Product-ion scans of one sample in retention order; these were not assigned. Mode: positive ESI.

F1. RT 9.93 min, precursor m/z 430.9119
90.9744:25 104.9910:5 113.0491:10 147.0916:9 158.9616:38 159.9634:9 161.1447:7 226.7663:6 226.8891:8 226.9479:100 227.1976:4 227.8591:5 227.9473:8 228.9478:8 261.2404:7 294.9379:14 296.8739:7 297.1034:7 310.9954:8 311.2899:8 318.8656:6 325.3409:10 362.9170:12 366.7654:11 427.6913:4 428.3016:6 428.8350:7 429.3192:10

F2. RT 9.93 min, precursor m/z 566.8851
90.9773:16 101.0667:15 137.0981:13 152.8634:13 158.9635:51 158.9893:17 162.9972:15 226.9486:100 277.8074:13 278.2712:12 282.2717:12 293.1488:16 294.9372:21 294.9595:15 297.0555:15 298.2592:12 306.9038:13 307.3044:14 338.8929:18 362.9274:65 363.9157:17 430.9126:54 431.8949:17 504.6148:14 542.6647:18 563.8853:12 564.4501:12 564.5897:24

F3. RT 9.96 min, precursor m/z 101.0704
79.0168:23 88.0227:100 89.0032:31 89.0281:38 89.1181:4 90.8605:17 91.1108:9 97.0266:19 97.9890:33 98.0185:16 101.0667:53

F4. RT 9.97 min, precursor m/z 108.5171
78.0001:15 81.9607:10 86.0041:17 87.0033:39 87.0242:12 90.9479:9 95.0093:4 96.0093:35 98.0140:100 98.9755:7 105.0177:15 106.0142:13

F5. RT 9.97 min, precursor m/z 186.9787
86.9380:16 87.9362:20 101.9603:30 116.9489:20 117.9793:35 118.9713:32 119.9737:100 121.9718:18 125.9750:21 127.9776:17 129.1203:21 129.9698:50 134.0869:19 143.9913:23 144.9941:26 145.9518:39 146.0426:20 152.9793:20 160.9987:19 162.0042:27 163.9639:71 164.9627:28 165.9571:25 166.0522:18 166.1264:17 181.9744:35 183.9764:20 186.9781:26

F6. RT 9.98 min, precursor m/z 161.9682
84.9496:41 84.9625:74 89.0601:48 96.9333:37 97.9703:48 99.9330:34 99.9678:44 114.9298:41 114.9529:43 115.9978:41 116.9418:36 116.9701:91 117.9792:94 118.9580:36 125.9594:47 126.9750:42 127.0460:54 127.9743:41 128.9622:45 141.9517:46 143.0005:50 143.9562:56 143.9970:71 144.0221:37 153.9601:41 155.0887:45 159.9662:90 161.9679:100

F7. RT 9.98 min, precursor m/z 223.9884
84.9588:26 97.0978:31 97.9742:42 113.9432:41 117.9787:100 127.9708:31 138.9715:29 141.9580:31 142.9529:36 144.9636:43 155.9901:37 159.9657:77 160.9710:39 161.0139:32 161.9692:28 174.9941:38 177.9544:78 179.9764:39 181.9329:35 182.9595:67 183.9845:28 184.9831:54 197.0013:34 200.9689:42 205.9852:40 210.9477:37 220.0225:31 221.9403:31

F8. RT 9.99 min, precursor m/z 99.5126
78.9987:24 79.0152:19 79.0290:22 79.9950:19 87.0041:60 88.0050:77 88.0225:95 89.0039:35 89.0214:19 90.0055:36 91.0107:20 95.0251:15 96.0093:19 97.0098:100 97.0283:50 98.0113:67

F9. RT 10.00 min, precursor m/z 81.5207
75.5134:18 76.5169:14 78.7324:7 79.0191:100 79.2686:7 79.5245:13 81.5188:13

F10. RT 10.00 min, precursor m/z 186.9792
84.9589:37 100.9314:33 101.9685:65 105.0323:33 117.9784:33 118.9433:36 121.9672:41 124.0883:31 125.9620:41 127.9622:40 129.9532:32 134.9888:37 136.9532:30 145.9263:37 147.0055:33 147.9567:38 153.9558:41 156.9912:33 159.9739:31 162.9758:58 163.9388:90 163.9608:87 165.9963:32 171.1165:31 175.1209:42 179.9707:38 181.9498:100 181.9771:52

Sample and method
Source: Homo sapiens
Mass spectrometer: maXis
Sample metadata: clinical group: healthy; extract: ethanol-water (1:1); method: C18 reverse phase, ESI positive, maXis Impact HD; material: skin swab, ring finger
Project: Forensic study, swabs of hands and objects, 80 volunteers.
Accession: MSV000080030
